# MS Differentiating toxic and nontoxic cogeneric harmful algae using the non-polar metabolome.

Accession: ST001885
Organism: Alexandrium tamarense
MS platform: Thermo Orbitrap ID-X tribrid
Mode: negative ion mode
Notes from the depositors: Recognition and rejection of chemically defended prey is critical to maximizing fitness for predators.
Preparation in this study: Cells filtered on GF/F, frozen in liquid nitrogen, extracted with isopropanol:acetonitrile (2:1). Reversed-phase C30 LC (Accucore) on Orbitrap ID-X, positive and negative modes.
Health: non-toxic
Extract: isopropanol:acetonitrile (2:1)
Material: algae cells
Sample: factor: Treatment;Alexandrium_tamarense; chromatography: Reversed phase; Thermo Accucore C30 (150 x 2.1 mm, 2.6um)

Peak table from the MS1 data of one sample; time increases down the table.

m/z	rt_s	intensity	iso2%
327.290	152	4.5e5	-
833.562	152	4.1e5	-
898.606	152	2.9e5	-
527.339	152	2.8e5	-
667.421	152	2.4e5	-
517.310	152	2.1e5	-
1665.958	152	1.6e5	-
518.326	152	1.5e5	-
674.448	152	1.5e5	-
311.259	152	1.4e5	-
1019.590	152	1.3e5	-
641.315	152	1.2e5	-
885.570	152	9.2e4	-
431.015	152	8.7e4	-
517.011	152	8.7e4	-
772.454	152	4.8e5	-
1137.586	152	4.2e5	25
1029.569	152	3.6e5	28
951.553	152	3.2e5	92
877.588	152	1.7e5	-
961.582	152	1.6e5	-
840.442	152	1.1e5	-
632.302	152	1.0e5	-
815.508	152	9.4e4	-
583.038	152	8.9e4	-
917.542	153	2.1e5	-
488.266	153	1.6e5	-
423.007	153	1.2e5	-
521.328	153	1.2e5	-
671.391	153	9.8e4	-
241.011	153	9.4e4	-
1207.643	153	8.2e4	-
499.365	153	4.3e5	-
655.443	153	3.6e5	-
874.569	153	1.5e5	-
641.107	153	1.0e5	-
244.986	153	9.6e4	-
1265.982	153	9.5e4	-
837.548	153	9.4e4	-
961.518	154	4.0e5	-
903.657	154	1.8e5	-
345.104	154	1.4e5	-
327.254	154	1.1e5	-
801.501	154	1.0e5	-
962.586	154	8.9e4	-
684.451	155	2.8e5	-
685.432	155	2.5e5	-
508.365	155	2.4e5	-
1623.924	155	2.2e5	46
613.385	155	1.9e5	-
737.464	155	1.4e5	-
727.418	155	1.3e5	-
1711.956	155	9.9e4	-
981.582	155	9.4e4	-
1466.972	155	8.4e4	-
1856.031	155	4.1e5	68
927.512	155	3.6e5	-
990.507	155	1.9e5	-
709.432	155	1.6e5	-
299.259	155	1.5e5	-
484.365	155	1.4e5	-
785.506	155	1.2e5	-
681.458	155	1.1e5	-
641.381	155	1.1e5	-
773.443	155	9.9e4	-
869.575	155	9.8e4	-
653.381	155	8.9e4	-
731.474	155	8.6e4	-
955.576	155	8.5e4	-
1087.495	156	5.1e5	-
1685.941	156	2.8e5	61
977.599	156	1.8e5	-
669.437	156	1.5e5	-
681.412	156	1.3e5	-
882.559	156	1.3e5	-
655.421	156	1.3e5	-
705.458	156	1.1e5	-
999.513	156	9.7e4	-
423.384	156	3.2e5	-
831.490	156	1.5e5	-
481.427	156	1.4e5	-
868.507	156	1.0e5	-
890.601	156	9.3e4	-
1103.475	156	9.1e4	-
855.560	156	9.0e4	-
475.328	157	3.0e5	-
872.574	157	2.3e5	-
573.355	157	2.1e5	-
655.396	157	1.3e5	-
767.511	157	1.3e5	-
1033.574	157	1.2e5	-
786.451	157	1.1e5	-
810.516	157	9.6e4	-
1800.044	157	9.5e4	83
787.481	157	8.6e4	-
1905.050	157	5.0e5	-
767.451	157	4.3e5	-
1162.919	157	2.7e5	-
619.345	157	2.3e5	-
499.322	157	2.2e5	-
895.554	157	2.1e5	-
477.344	157	1.6e5	-
984.499	157	1.3e5	-
723.484	157	1.2e5	-
469.030	157	1.0e5	-
1009.208	157	9.7e4	-
683.427	157	9.1e4	-
375.315	158	4.4e5	-
911.586	158	2.9e5	-
761.488	158	2.2e5	-
687.447	158	2.0e5	-
1859.050	158	1.5e5	-
509.369	158	1.1e5	-
1001.617	158	9.4e4	-
886.555	158	9.2e4	-
159.979	158	9.0e4	-
729.178	158	8.7e4	-
664.479	158	5.5e5	-
1014.535	158	3.7e5	-
927.581	159	1.6e5	-
244.011	159	1.1e5	-
959.008	159	1.1e5	-
586.404	159	9.2e4	-
992.522	160	4.2e5	24
755.474	160	3.2e5	-
899.586	160	2.7e5	-
1185.768	160	2.1e5	-
966.917	160	2.0e5	-
984.261	160	2.0e5	-
255.233	160	1.5e5	-
985.278	160	1.2e5	-
839.520	160	1.1e5	-
1897.039	160	9.8e4	-
992.485	160	9.8e4	-
1087.515	160	8.7e4	-
930.516	160	1.8e5	-
1976.060	160	9.2e4	-
721.420	161	5.0e5	-
585.400	161	3.8e5	-
902.549	161	3.5e5	-
853.580	161	2.6e5	-
597.391	161	1.9e5	-
685.407	161	1.9e5	-
1003.527	161	1.3e5	-
967.908	161	1.2e5	-
673.344	161	1.2e5	-
825.472	161	9.2e4	-
672.488	161	1.5e5	-
998.539	161	1.4e5	-
905.531	161	1.2e5	-
1865.074	161	9.6e4	-
980.547	162	4.5e5	-
465.305	162	4.4e5	-
837.548	162	1.9e5	-
981.582	162	1.9e5	-
397.332	162	1.1e5	-
1046.531	162	1.1e5	-
173.436	162	2.7e5	-
909.570	162	2.6e5	-
854.583	162	1.8e5	-
204.989	162	1.1e5	-
581.369	162	1.0e5	-
409.311	162	9.3e4	-
719.453	163	3.8e5	-
769.466	163	3.0e5	-
687.448	163	2.5e5	-
676.464	163	2.3e5	-
669.458	163	2.0e5	-
943.612	163	1.7e5	-
1017.472	163	1.5e5	-
281.249	163	1.4e5	-
832.558	163	1.2e5	-
671.453	163	1.1e5	-
627.401	163	9.5e4	-
1303.670	163	5.2e5	-
670.472	163	4.4e5	-
836.532	163	4.1e5	-
522.381	163	3.1e5	-
853.478	163	3.0e5	-
736.404	163	2.3e5	-
922.570	163	2.2e5	-
576.430	163	1.9e5	-
869.575	163	1.8e5	-
1212.916	163	1.5e5	-
665.406	163	1.4e5	-
669.412	163	1.2e5	-
681.412	163	8.4e4	-
913.601	164	5.2e5	-
668.511	164	4.8e5	-
774.516	164	4.5e5	-
159.975	164	4.3e5	-
841.580	164	4.2e5	-
341.269	164	3.6e5	-
809.449	164	3.1e5	-
156.981	164	2.1e5	-
457.298	164	1.9e5	-
927.617	164	1.7e5	-
293.176	164	1.6e5	-
732.435	164	1.2e5	-
870.454	164	1.2e5	-
